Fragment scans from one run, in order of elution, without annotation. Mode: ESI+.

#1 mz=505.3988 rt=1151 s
m/z	125.0024	267.0445	329.3047	357.7081	371.3869	387.0190	388.0674	389.1577	389.9501	393.0483	412.1889	420.0871	420.9803	422.9896	428.6545	431.3727	445.1366	446.1959	447.0328	460.8038	473.2627	486.8839	487.5222	488.3633	489.0057	496.9387	499.0457	505.3995
Int.	4.9	3.8	9.1	4.2	3.9	4.9	4.8	4.4	5.6	5.4	4.4	6.0	8.0	11.7	5.2	4.2	21.6	9.8	18.3	5.9	3.8	10.7	39.3	12.2	4.2	100.0	6.8	59.7

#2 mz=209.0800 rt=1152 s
m/z	139.1526	148.9782	167.0201	191.0145
Int.	1.4	100.0	46.4	80.5

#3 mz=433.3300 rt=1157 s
m/z	85.0781	99.0978	127.0868	141.1208	149.0400	155.1481	167.1361	259.1639	275.0947	288.2038	289.1150	289.7432	293.1476	307.1437	313.3052	317.1440	318.9857	320.9743	323.0032	347.9283	348.9672	351.0312	372.7818	374.2244	374.9943	415.3659	416.2792	424.9631
Int.	44.6	16.8	63.3	71.8	17.2	3.0	2.2	1.9	100.0	7.6	81.5	2.3	26.6	20.0	1.8	2.2	2.3	11.8	4.0	1.9	2.3	4.2	3.9	1.9	5.4	11.2	16.1	2.6

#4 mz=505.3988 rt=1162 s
m/z	231.0088	297.0854	319.2895	329.1825	370.9283	377.0862	380.2834	385.2678	386.7870	388.9798	393.2985	407.4211	419.7318	421.0306	422.8760	445.0169	445.9891	446.9929	447.9867	459.3712	461.0625	469.0243	478.1576	487.1549	488.1695	497.0214	499.1219	499.8425
Int.	3.7	4.3	3.7	4.9	8.4	3.5	6.4	7.3	6.6	4.5	6.1	3.9	9.7	7.6	16.9	21.1	4.0	16.2	5.5	4.9	3.9	5.4	5.3	31.9	20.6	100.0	4.7	5.7

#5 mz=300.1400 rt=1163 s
m/z	93.0595	107.9394	142.1023	211.2548	212.0398	215.0084	239.9180	242.1917	254.1466	258.9107	264.2098	272.9633	282.2695	283.1149
Int.	3.2	12.8	10.0	10.4	33.1	7.5	65.9	13.0	25.1	8.8	16.1	33.2	31.8	100.0

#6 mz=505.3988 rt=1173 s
m/z	174.0406	266.1775	319.1908	329.3862	330.2770	333.2162	343.0672	353.0368	362.8984	385.1089	386.7838	392.8745	418.4795	421.1854	422.9278	430.1298	445.0453	446.8991	447.8790	459.4194	461.2213	473.2751	484.9714	487.2807	488.4629	489.4697	497.0316	498.9589
Int.	5.0	3.3	2.9	11.8	3.3	2.8	3.2	4.6	3.2	5.3	4.8	4.5	3.7	3.8	16.6	3.3	17.9	11.0	6.2	6.4	10.6	3.1	6.2	46.8	12.8	4.9	100.0	5.0

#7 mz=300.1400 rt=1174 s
m/z	97.0270	168.1276	171.0424	185.0496	187.2311	200.7836	207.9749	239.1813	240.0543	242.0537	245.2542	263.9262	279.2666	281.9430	283.2451	291.6804
Int.	12.8	61.3	14.8	41.8	37.8	17.1	29.7	49.1	66.9	88.9	61.0	23.6	17.1	100.0	20.2	81.1

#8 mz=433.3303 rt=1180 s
m/z	83.0575	85.0411	127.0878	141.1060	149.0352	154.1329	167.1691	210.9258	261.0768	273.1406	275.0219	287.8912	289.1398	293.0959	307.1603	320.9355	322.9930	348.8704	350.8874	359.2057	373.1526	373.9076	375.0552	375.9822	376.9498	397.1700	415.2433	416.1800
Int.	3.1	51.2	78.3	77.1	20.9	6.3	4.0	2.0	1.8	2.3	100.0	3.7	99.6	29.7	22.0	9.0	6.8	1.9	3.6	2.3	11.1	1.9	4.1	1.9	2.0	5.2	16.3	15.5

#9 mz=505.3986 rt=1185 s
m/z	174.1987	221.0532	309.1299	329.1895	338.3204	363.0855	364.9401	371.1641	387.0805	388.9810	393.1020	404.9384	419.8431	420.9559	431.3476	445.0628	445.9044	447.0434	448.2011	460.7484	467.7936	486.8544	487.5108	488.3342	493.8156	496.8689	497.4695	499.2284
Int.	5.5	9.6	4.5	12.2	4.3	5.1	5.2	5.2	8.7	6.8	5.3	4.6	10.1	4.7	8.5	17.5	9.4	25.9	4.3	8.9	5.2	12.8	50.9	26.5	9.6	100.0	43.6	14.5

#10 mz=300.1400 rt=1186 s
m/z	128.8479	218.0829	218.7853	220.0201	239.9091	241.2430	242.8799	245.1660	257.0390	258.8657	275.2188	282.3235	283.2413
Int.	19.3	26.0	9.5	6.1	41.7	17.5	10.9	10.9	32.1	64.2	14.7	52.5	100.0

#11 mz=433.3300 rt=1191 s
m/z	99.0690	127.0495	141.0796	149.0898	154.1794	167.0715	209.0370	273.7199	275.0990	279.1656	289.0858	293.1640	307.2065	313.3648	320.9631	322.0017	322.9720	344.9675	349.0463	351.0271	365.2516	373.2828	375.1047	376.0459	390.9981	397.1628	415.2406	416.4046
Int.	20.8	77.3	80.9	23.5	8.5	2.8	2.6	1.8	92.5	1.9	100.0	22.4	26.0	2.6	10.7	1.6	5.8	2.9	1.8	4.2	1.7	1.9	6.6	1.7	2.4	4.4	13.9	19.7

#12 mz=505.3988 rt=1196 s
m/z	174.1751	267.1406	283.1332	299.1906	329.3539	338.6664	363.0054	365.0950	392.9299	395.3072	417.4290	419.9029	420.9933	422.9518	423.9713	431.2267	444.8763	445.4929	446.9409	448.1821	461.1383	463.1446	469.1529	473.7378	486.7941	487.4446	488.4234	497.0705
Int.	5.7	3.5	5.1	3.5	11.0	2.7	3.8	8.5	2.9	4.8	2.7	5.2	7.4	5.5	3.1	5.1	9.2	10.7	20.5	4.7	6.7	3.3	9.1	3.0	8.7	17.0	17.4	100.0

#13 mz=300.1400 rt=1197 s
m/z	95.1205	106.0317	136.0521	159.1185	168.1353	179.1269	202.0927	204.0279	215.1957	216.1444	217.2547	240.2376	242.1318	255.1305	256.2392	258.0746	259.0201	281.7572	283.2687	297.1721
Int.	7.3	8.3	5.4	19.0	7.3	7.2	8.2	100.0	7.8	8.7	11.5	20.5	21.7	17.9	9.5	28.3	9.5	92.9	88.1	27.8

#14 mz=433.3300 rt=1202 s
m/z	85.0581	127.0854	141.0525	148.9787	154.1327	155.1221	167.0518	208.9798	211.0418	275.0810	289.0344	293.1187	307.2079	320.9353	321.8636	322.9555	325.2681	348.1547	350.9890	373.0414	374.9255	376.0507	388.9897	391.0520	395.0278	403.8531	415.1788	416.2541
Int.	38.0	78.2	77.1	19.3	3.0	2.8	1.8	1.8	2.2	90.7	100.0	33.7	21.9	6.1	1.6	7.2	2.2	2.0	5.9	4.5	4.4	2.5	2.4	1.7	1.7	1.6	13.1	13.9

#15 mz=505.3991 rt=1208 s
m/z	266.2774	281.1237	283.0849	300.2049	307.2466	363.0745	365.1940	371.9828	385.2049	390.1389	393.2860	417.2709	419.9507	420.9038	422.8910	429.2798	441.3183	443.5202	445.1411	447.1451	463.7317	469.0246	470.2457	486.7710	487.4804	488.4354	496.7534	497.4848
Int.	6.6	12.9	5.0	5.2	8.0	5.3	10.9	5.1	8.6	4.8	7.2	5.8	7.0	15.0	17.3	6.1	6.5	9.9	27.2	25.4	6.0	7.1	6.8	9.9	42.4	45.3	100.0	37.6

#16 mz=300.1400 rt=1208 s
m/z	150.1631	200.1049	221.1875	225.2403	226.1085	239.1107	239.9232	241.2726	242.0584	258.8686	276.7904	282.1864
Int.	20.0	18.9	24.5	13.1	43.4	58.1	26.8	24.5	51.2	42.0	35.9	100.0

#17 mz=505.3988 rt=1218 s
m/z	211.0771	279.2700	283.0344	297.0038	323.0005	329.2127	362.9493	365.0257	379.1034	386.4021	389.2052	395.3793	400.9793	413.0129	419.4378	420.8548	422.9778	440.7431	445.1453	446.0176	446.9814	447.8051	460.8808	486.9690	488.8469	496.8167	497.4398	499.3608
Int.	4.9	7.3	7.2	8.1	5.0	12.9	9.7	8.0	9.8	5.6	6.0	5.0	5.4	5.3	7.0	10.1	19.4	5.7	37.0	28.2	24.3	10.5	7.2	28.8	8.7	100.0	67.6	8.9

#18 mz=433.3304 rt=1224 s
m/z	83.1176	85.0894	127.0536	141.1443	148.9987	154.0930	155.1843	167.1045	208.9730	211.0646	275.0955	289.1470	293.1740	307.2046	318.2688	319.2054	321.0400	322.9875	329.1650	344.9890	359.2002	373.1143	373.9408	374.9434	375.8885	389.0889	415.2354	416.2750
Int.	1.6	36.5	54.6	74.1	16.4	3.6	2.5	2.5	1.6	2.1	79.1	100.0	19.9	17.2	1.8	1.9	10.6	4.5	1.7	2.1	1.4	4.2	3.0	5.5	2.3	1.8	11.7	19.4

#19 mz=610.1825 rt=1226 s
m/z	147.0655	149.0447	207.0323	221.0842	225.0426	239.0948	266.9987	281.0510	285.0094	299.0616	326.9655	339.0373	341.0179	344.9767	355.0697	400.9842	415.0365	418.9945	489.0553
Int.	8.3	10.7	1.4	34.6	1.2	5.4	18.3	24.5	13.2	8.3	4.2	1.1	1.4	2.2	100.0	16.5	10.4	2.6	2.4

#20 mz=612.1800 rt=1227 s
m/z	147.0654	149.0446	221.0840	222.0847	223.0806	239.0951	266.9987	267.9986	268.9958	281.0508	282.0512	283.0479	285.0094	286.0089	287.0061	299.0613	301.0587	328.9618	355.0696	356.0701	357.0671	400.9833	401.9846	402.9818	415.0366	416.0385	417.0342	491.0541
Int.	15.5	15.6	43.8	12.9	15.4	6.8	18.8	9.1	12.5	23.7	9.8	17.5	13.2	6.4	9.6	7.4	5.6	3.5	69.0	45.8	100.0	7.3	7.5	20.7	4.3	4.1	13.6	4.2

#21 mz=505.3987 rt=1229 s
m/z	174.1367	282.2402	321.3096	329.2909	376.3840	385.2093	389.0547	420.0462	420.9413	422.8300	429.1652	438.0632	442.2447	444.9931	445.9767	447.0938	447.9629	460.9507	469.5626	470.2879	476.1866	487.3509	488.3991	493.8258	496.9139	497.5335	499.1727	503.5350
Int.	4.4	4.8	5.5	24.2	3.8	8.9	9.0	6.9	8.2	8.4	5.7	5.2	5.5	10.5	10.0	10.1	6.0	5.2	6.5	4.2	4.3	56.9	26.1	3.9	100.0	30.1	4.6	3.7

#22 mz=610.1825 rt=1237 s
m/z	147.0654	149.0445	207.0323	221.0840	225.0423	239.0947	266.9986	281.0507	285.0092	299.0613	309.2775	310.2819	326.9654	341.0180	344.9763	355.0694	400.9837	415.0363	418.9946	489.0562
Int.	9.0	9.5	1.7	35.3	1.3	5.5	18.7	25.3	13.3	8.5	1.1	1.6	3.5	1.3	2.4	100.0	16.5	10.0	2.8	2.6

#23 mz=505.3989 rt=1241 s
m/z	174.1219	253.0341	301.1082	304.2060	329.1666	333.2076	347.3252	363.2328	365.1683	379.4627	385.1584	389.1463	392.9143	409.0823	420.0023	420.8992	423.0061	431.4515	445.3654	446.9255	447.8692	458.7825	462.9695	469.4501	486.7695	487.4172	488.3044	497.0215
Int.	5.6	3.0	2.8	2.5	5.7	2.9	2.5	3.0	2.8	4.7	4.8	2.4	2.5	2.5	2.5	7.0	9.0	3.3	8.7	23.3	4.0	2.8	3.1	6.1	17.4	42.5	8.6	100.0

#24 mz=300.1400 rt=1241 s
m/z	68.9574	122.1616	200.1772	215.0649	226.0126	232.0887	235.9845	240.1893	257.1203	259.1864	262.1303	272.0944	281.9956	283.2223	300.1439
Int.	1.6	2.1	1.4	2.9	2.2	3.8	7.5	2.2	1.8	5.9	5.2	3.2	5.7	18.5	100.0

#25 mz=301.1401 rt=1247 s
m/z	245.0775	301.1436
Int.	0.8	100.0

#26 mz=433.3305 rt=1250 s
m/z	85.1035	99.0790	127.0656	141.1247	148.9622	154.0635	155.1668	166.9771	208.8277	261.2242	275.0900	283.2368	286.8721	289.1068	293.1355	307.2105	320.9664	322.9508	337.0719	348.8926	351.1313	373.0037	374.4434	375.2680	397.1637	415.2400	416.3723	417.4095
Int.	39.9	20.5	67.8	87.5	23.4	3.8	3.1	2.0	1.8	1.4	88.9	1.4	1.5	100.0	25.4	24.0	13.4	8.0	2.1	2.1	2.0	6.5	3.7	3.9	5.8	14.9	18.7	2.2

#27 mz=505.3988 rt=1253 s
m/z	174.1475	281.3097	309.1217	329.1808	370.9149	384.9497	387.2354	393.1875	400.1313	418.9115	420.0562	421.0728	422.8967	428.8169	434.1225	444.9406	445.7802	447.1773	447.9693	461.2636	463.1304	469.3718	470.1377	486.8094	487.4762	488.3636	496.8774	497.5575
Int.	8.2	6.2	7.8	28.4	7.6	7.3	5.8	6.7	5.5	7.4	9.2	20.6	15.3	6.4	10.0	19.4	8.1	28.7	5.7	10.0	7.0	11.1	5.8	18.6	76.2	24.7	100.0	26.5

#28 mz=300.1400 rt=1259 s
m/z	70.0636	119.9881	168.1145	177.8292	213.1035	226.2760	240.0935	241.2410	245.1559	255.1074	260.0722	269.8719	282.3361	283.2326
Int.	8.8	7.8	7.3	7.5	8.6	7.8	62.6	7.0	8.3	27.4	11.0	63.9	100.0	99.9

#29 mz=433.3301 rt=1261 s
m/z	85.0802	99.0575	127.0547	141.0475	148.9810	154.1488	166.9674	208.9490	271.1223	274.3213	275.1166	289.0551	293.1106	307.1620	320.8383	322.8652	347.7140	348.7425	351.0881	373.1146	374.1468	375.0168	375.9922	389.0872	390.0250	397.1047	415.2479	416.2688
Int.	57.2	19.5	66.3	78.4	16.4	4.5	2.2	1.8	1.7	8.5	79.8	100.0	22.6	33.4	12.7	6.1	2.8	2.7	2.2	8.4	2.0	5.5	2.2	1.7	2.3	1.9	14.4	14.2

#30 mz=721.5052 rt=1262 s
m/z	283.7403	295.1010	411.4210	476.3394	507.4527	521.2849	523.2252	545.3773	547.4471	549.5029	597.6247	606.5446	636.5821	639.2497	645.4135	647.7931	660.4739	661.5762	663.5486	664.8817	677.1148	677.8790	679.2197	684.5702	685.7487	702.7628	703.6224	704.6107
Int.	12.5	9.7	10.3	11.0	11.9	26.6	15.5	15.3	25.0	11.8	11.4	18.9	52.6	22.6	12.7	11.3	20.3	100.0	84.5	11.9	21.6	23.8	19.4	19.2	14.8	17.2	95.0	47.2

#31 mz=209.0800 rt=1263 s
m/z	139.1524	149.0082	167.0346	191.0060
Int.	1.4	100.0	52.5	76.9

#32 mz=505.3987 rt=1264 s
m/z	251.2403	282.1767	305.3249	329.2843	331.8463	353.1840	365.2618	371.0332	375.2930	376.7542	379.3510	387.1225	389.2885	391.2461	419.9513	420.9023	431.2310	445.1991	445.9390	447.0697	461.0844	463.4970	469.5573	470.3861	487.3814	488.3626	496.8587	497.5649
Int.	5.2	6.2	7.0	18.8	6.6	4.9	7.2	5.5	5.1	9.1	5.4	7.3	6.4	5.8	7.6	17.1	6.8	23.2	10.2	28.1	6.0	5.5	6.5	7.4	86.9	31.2	100.0	55.8

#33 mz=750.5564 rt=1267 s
m/z	390.2794	451.2746	453.5177	471.3538	477.4707	479.3586	494.3475	497.3116	626.5730	651.6011	663.4348	664.4655	665.2487	669.0725	690.0294	690.9703	692.0023	692.6843	703.2668	706.9570	708.3182	714.3254	715.3530	719.3925	731.6165	732.4463	733.5020	741.5806
Int.	21.7	12.0	10.5	13.8	16.5	11.0	17.5	11.3	9.9	20.2	37.7	16.6	9.9	15.1	25.8	29.5	28.7	32.2	12.9	11.8	14.3	21.5	10.9	11.7	24.6	100.0	20.0	23.9

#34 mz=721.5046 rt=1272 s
m/z	269.3253	283.2349	284.3171	322.3149	407.3651	509.8166	546.3643	573.1806	595.6131	603.1328	604.5300	606.7656	618.9000	623.4227	635.5283	636.6468	639.8752	661.5416	663.4893	664.4446	665.4561	678.5845	685.7757	692.3687	694.1929	702.7915	703.7490	704.6213
Int.	22.6	19.6	24.4	16.3	15.8	17.6	19.2	17.4	23.2	18.6	17.5	57.7	17.4	17.5	25.6	43.2	27.2	50.6	100.0	20.8	18.5	15.4	23.5	18.3	17.0	55.7	71.5	36.9

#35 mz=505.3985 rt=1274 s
m/z	174.1992	329.2664	330.2448	337.7280	363.0361	385.1073	387.0544	392.9272	414.9194	419.9796	420.9417	422.9657	423.9319	434.3515	444.7444	445.3486	446.1601	446.9669	447.7275	460.9228	463.0681	469.1907	487.3470	488.2769	496.8255	497.4650	499.8705	505.4059
Int.	4.9	27.0	6.0	4.5	7.0	10.1	5.5	7.9	4.8	14.2	7.4	14.1	6.6	6.4	11.4	16.6	7.1	17.7	11.5	6.8	14.3	4.5	76.2	20.9	100.0	36.1	6.2	99.0

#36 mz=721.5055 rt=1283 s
m/z	184.1227	545.3474	552.1492	581.4351	586.9210	601.5258	604.9344	606.5031	623.2803	632.6419	636.3539	636.9787	638.8353	639.5692	647.4677	661.1158	662.5225	663.4024	676.9759	677.7900	683.1967	685.6575	689.0006	694.6745	702.9056	703.6154	704.5795	721.5012
Int.	2.7	2.8	2.6	2.8	4.6	2.8	2.8	4.6	2.8	2.5	7.7	3.3	3.8	5.5	2.9	20.6	5.5	8.4	3.9	5.2	2.5	9.9	4.5	6.4	9.8	22.7	15.1	100.0

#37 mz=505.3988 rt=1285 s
m/z	253.0959	283.2531	299.0908	329.3252	332.2376	364.9643	367.1940	380.4332	385.2335	386.4504	389.3549	393.3823	403.0596	417.3983	420.9651	422.9367	423.8830	425.6805	429.3412	431.4035	445.1581	446.1844	447.2044	447.9984	460.9316	487.3949	488.4234	496.8880
Int.	4.6	4.6	6.1	15.3	7.4	4.7	5.6	4.6	4.9	5.0	6.2	5.9	5.9	7.7	12.8	8.9	4.5	5.9	6.4	5.6	35.1	9.7	15.1	13.4	6.9	78.7	28.3	100.0

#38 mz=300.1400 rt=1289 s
m/z	97.0940	104.0681	145.1715	168.0595	194.0824	226.1855	237.1764	239.2759	240.0703	241.0915	242.0254	244.1532	245.0796	264.1288	265.3248	271.2585	282.1470
Int.	7.6	39.1	31.4	11.5	16.7	23.9	12.5	42.3	61.9	19.2	25.4	46.9	9.5	52.1	9.6	40.2	100.0

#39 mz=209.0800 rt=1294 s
m/z	139.1568	149.0354	167.0659	191.0169
Int.	1.3	100.0	46.9	83.7

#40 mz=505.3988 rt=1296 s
m/z	174.0462	283.2254	329.2282	332.2739	354.3018	360.0745	364.4308	375.0573	386.8781	389.0261	393.1670	419.3516	421.0425	429.1798	445.0548	446.0793	447.0522	448.0847	449.3293	459.4870	461.0569	463.0230	469.2188	470.1540	487.3019	488.3093	496.8536	497.5375
Int.	6.4	7.1	15.4	5.0	6.1	4.4	6.3	5.7	8.7	9.2	6.6	6.3	12.0	8.2	21.8	10.3	19.2	5.7	10.7	9.2	5.2	4.5	10.6	5.0	68.9	24.8	100.0	29.6

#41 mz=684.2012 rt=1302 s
m/z	147.0655	149.0447	207.0322	209.0119	221.0842	223.0635	225.0427	239.0948	266.9987	281.0509	285.0094	295.1028	299.0614	324.9858	326.9657	341.0172	355.0696	359.0281	400.9840	415.0365	418.9946	429.0880	475.0028	489.0549	569.4022
Int.	12.3	14.9	13.7	1.1	38.6	5.0	14.3	6.1	12.4	17.6	8.9	2.8	5.8	2.0	1.0	100.0	53.2	34.4	14.2	2.7	2.1	31.4	5.6	1.8	1.2

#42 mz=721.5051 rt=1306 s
m/z	227.1646	465.4022	505.3943	545.3263	589.5903	590.6234	603.0498	605.0239	606.4804	619.4661	636.3781	637.2886	639.0537	640.1430	661.3364	663.2948	669.1285	675.3765	676.4525	677.7156	685.5952	686.5249	694.7097	695.9010	702.8470	703.6701	704.4475	705.6647
Int.	10.2	18.5	8.3	15.3	13.6	8.2	14.2	14.6	21.5	12.9	24.7	11.2	11.1	13.4	100.0	29.3	14.0	10.1	14.1	10.8	18.3	11.9	41.8	11.0	41.5	85.0	28.4	9.4

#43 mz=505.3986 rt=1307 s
m/z	253.0624	266.2905	319.3737	327.3344	329.2873	341.0165	365.3473	371.0473	374.0856	385.2889	387.1485	389.2116	403.1411	409.2843	419.8713	421.0334	422.7901	445.2931	446.2279	447.0528	460.5148	461.1270	466.9821	469.4988	475.3200	487.4122	488.5078	496.8967
Int.	3.8	4.8	4.1	3.5	9.3	3.6	4.4	4.4	3.7	5.9	4.8	4.1	3.9	4.8	5.0	3.9	6.8	13.0	4.9	21.3	4.3	4.0	5.2	3.3	3.7	57.6	29.8	100.0

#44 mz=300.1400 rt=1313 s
m/z	84.9329	124.9793	158.1574	193.0917	215.0002	240.0750	240.7760	243.1496	255.8829	277.0175	280.9570	282.2184
Int.	8.6	11.3	3.7	10.2	23.9	30.1	33.6	9.0	11.9	13.8	35.1	100.0

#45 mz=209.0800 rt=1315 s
m/z	139.0730	148.9960	166.9822	182.2100	190.9865
Int.	1.4	100.0	53.0	1.9	79.9

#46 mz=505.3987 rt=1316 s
m/z	174.1601	175.1754	211.1237	277.3483	305.1259	329.2975	333.2576	385.2222	387.4246	393.2249	414.9376	419.3701	420.0321	420.9620	423.0229	431.3356	445.2443	446.1114	447.0852	447.9838	461.2518	464.0207	477.4856	487.2343	488.2620	489.2597	495.8971	497.0197
Int.	5.0	3.7	3.0	3.0	4.3	17.1	9.4	8.1	4.0	5.7	3.0	4.1	6.7	4.0	3.7	8.1	15.0	7.2	11.0	3.7	3.0	3.8	5.7	42.9	11.7	3.4	3.4	100.0

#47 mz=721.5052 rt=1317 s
m/z	443.2264	465.4203	551.5156	563.0723	573.4504	591.3318	603.1971	606.4986	623.6148	632.7426	635.5929	636.2422	639.0795	647.5250	649.0460	660.7754	661.5157	663.1822	663.9587	676.5361	683.6926	685.4021	690.7487	694.5894	702.6814	703.5865	704.3384	709.4018
Int.	12.6	22.4	13.8	13.5	14.3	26.3	14.4	34.1	17.5	14.8	13.1	20.2	26.6	17.5	15.5	28.4	100.0	86.4	13.9	16.4	18.0	32.0	13.4	21.1	42.4	77.9	86.2	17.7

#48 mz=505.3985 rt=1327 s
m/z	175.1954	249.1241	265.2460	266.8542	283.2864	310.9951	329.2068	330.3475	379.0903	385.3608	389.1590	392.6968	421.1503	422.9169	445.2585	445.9531	447.0193	448.0491	461.5538	463.1067	468.3606	469.3258	486.7665	487.3871	488.3957	496.8322	497.4545	499.2676
Int.	7.0	5.0	4.9	4.5	4.5	5.3	22.0	7.8	5.4	5.5	4.7	7.3	6.5	10.7	43.4	7.2	26.7	12.6	5.9	14.0	6.7	8.1	7.7	68.8	17.6	100.0	41.9	6.9

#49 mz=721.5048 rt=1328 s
m/z	269.0270	283.1674	469.3118	545.3881	578.5026	580.6213	591.3608	595.3778	603.2764	604.7241	606.5906	636.3718	638.9975	649.3258	659.6181	661.3612	661.9978	663.2577	679.0244	685.5331	690.9588	694.6190	702.6248	703.5740	704.6049	710.5364	712.6271	715.7264
Int.	10.1	15.9	12.7	12.0	12.0	12.3	15.5	12.0	18.9	11.1	42.4	33.8	15.1	11.1	14.3	100.0	13.7	88.9	13.7	35.2	11.9	20.8	24.4	96.3	52.6	10.8	10.8	12.5

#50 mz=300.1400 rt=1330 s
m/z	122.0310	146.1194	149.0882	161.1029	179.1209	214.2265	226.1466	264.0320	282.2733
Int.	25.9	15.3	36.3	21.8	7.7	37.8	43.7	19.9	100.0

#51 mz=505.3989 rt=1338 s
m/z	156.1794	253.1858	329.2701	349.1520	357.2764	363.1401	385.1293	387.4526	389.2430	400.2687	414.9637	420.1331	420.9556	422.8215	445.1233	446.0903	447.0948	459.3438	461.2079	463.1830	467.5161	469.2170	486.6519	487.4891	488.4359	496.8944	497.5023	499.0538
Int.	6.0	9.3	17.3	6.9	6.1	6.0	7.8	7.0	5.4	10.6	8.3	9.2	16.9	11.1	39.0	18.8	24.2	6.7	8.0	7.0	9.5	15.9	14.4	72.4	34.1	100.0	35.3	5.5

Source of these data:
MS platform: LTQ Velos ETD
This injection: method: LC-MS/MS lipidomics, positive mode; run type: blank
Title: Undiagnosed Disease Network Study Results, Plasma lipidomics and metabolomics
